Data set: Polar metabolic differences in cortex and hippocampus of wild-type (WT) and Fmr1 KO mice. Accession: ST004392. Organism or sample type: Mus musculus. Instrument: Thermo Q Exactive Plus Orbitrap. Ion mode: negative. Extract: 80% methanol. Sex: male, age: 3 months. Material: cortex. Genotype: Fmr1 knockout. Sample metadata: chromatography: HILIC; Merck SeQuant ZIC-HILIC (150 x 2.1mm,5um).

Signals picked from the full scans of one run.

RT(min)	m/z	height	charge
4.34	221.093	3.2e4	-
4.34	201.088	3.0e4	-
4.37	237.055	4.2e4	-
4.39	91.029	2.2e5	-
4.39	130.040	1.7e5	-
4.39	134.035	1.6e5	-
4.39	155.045	1.6e5	-
4.39	144.056	9.7e4	-
4.39	173.046	5.2e4	-
4.39	202.073	5.1e4	-
4.39	111.055	5.1e4	-
4.39	219.101	4.4e4	-
4.39	190.036	4.4e4	-
4.39	216.088	4.3e4	-
4.39	460.205	3.3e4	-
4.39	212.094	3.1e4	-
4.39	139.050	3.0e4	-
4.39	168.066	3.0e4	-
4.42	71.012	1.4e5	-
4.42	445.200	5.0e4	1
4.44	244.100	4.3e4	-
4.44	459.196	3.7e4	-
4.44	204.913	3.5e4	-
4.44	437.214	2.6e5	1
4.44	344.146	3.8e4	-
4.46	121.028	2.6e5	-
4.46	281.099	6.9e4	-
4.46	160.097	4.4e4	-
4.46	215.128	2.8e4	-
4.49	131.035	1.4e5	-
4.49	137.034	7.3e4	-
4.49	218.114	6.2e4	-
4.49	132.011	4.9e4	-
4.49	200.094	3.0e4	-
4.49	135.055	3.0e4	-
4.51	110.974	2.0e5	-
4.51	322.077	1.8e5	1
4.51	130.050	9.2e4	-
4.51	400.055	6.4e4	1
4.51	215.067	5.8e4	-
4.51	258.921	4.6e4	-
4.54	249.055	2.2e5	-
4.54	71.012	2.2e5	-
4.54	218.092	6.3e4	-
4.54	188.056	5.3e4	-
4.54	321.081	5.2e4	-
4.54	198.954	4.4e4	-
4.54	392.069	4.3e4	-
4.54	188.939	3.7e4	-
4.54	111.008	3.6e4	-
4.54	431.168	2.8e4	-
4.56	128.034	1.5e5	-
4.56	148.051	1.3e5	-
4.56	220.107	9.4e4	-
4.56	311.071	3.7e4	-
4.56	165.077	3.5e4	-
4.56	918.482	3.3e4	-
4.58	91.029	1.7e5	-
4.58	122.966	3.1e4	-
4.59	240.085	1.3e5	-
4.61	71.012	2.5e5	-
4.61	121.028	2.2e5	-
4.61	73.028	1.5e5	-
4.61	137.060	5.0e4	-
4.61	204.913	3.2e4	-
4.63	110.975	2.5e5	-
4.63	90.008	2.2e5	-
4.63	130.050	1.3e5	-
4.63	262.067	5.0e4	-
4.64	221.030	3.3e4	-
4.66	187.062	5.8e4	-
4.66	213.089	5.1e4	-
4.66	160.051	4.8e4	-
4.66	210.078	4.6e4	-
4.66	119.024	4.4e4	-
4.66	133.040	4.1e4	-
4.66	116.024	3.8e4	-
4.66	183.067	3.8e4	-
4.66	164.057	3.7e4	-
4.66	200.093	3.5e4	-
4.66	255.100	3.1e4	-
4.66	156.056	3.0e4	-
4.66	161.082	3.0e4	-
4.66	251.079	2.9e4	-
4.68	167.001	8.0e4	-
4.68	103.998	5.2e4	-
4.68	79.956	3.1e4	-
4.70	129.018	2.0e5	-
4.70	463.177	1.3e5	1
4.70	144.029	4.0e4	-
4.73	121.028	2.6e5	-
4.73	90.970	6.2e4	-
4.73	470.159	4.6e4	-
4.73	232.925	4.5e4	-
4.73	100.984	4.4e4	-
4.75	484.155	4.1e4	1
4.75	187.062	3.8e4	-
4.78	91.029	2.1e5	-
4.78	90.008	2.0e5	-
4.78	131.035	1.9e5	-
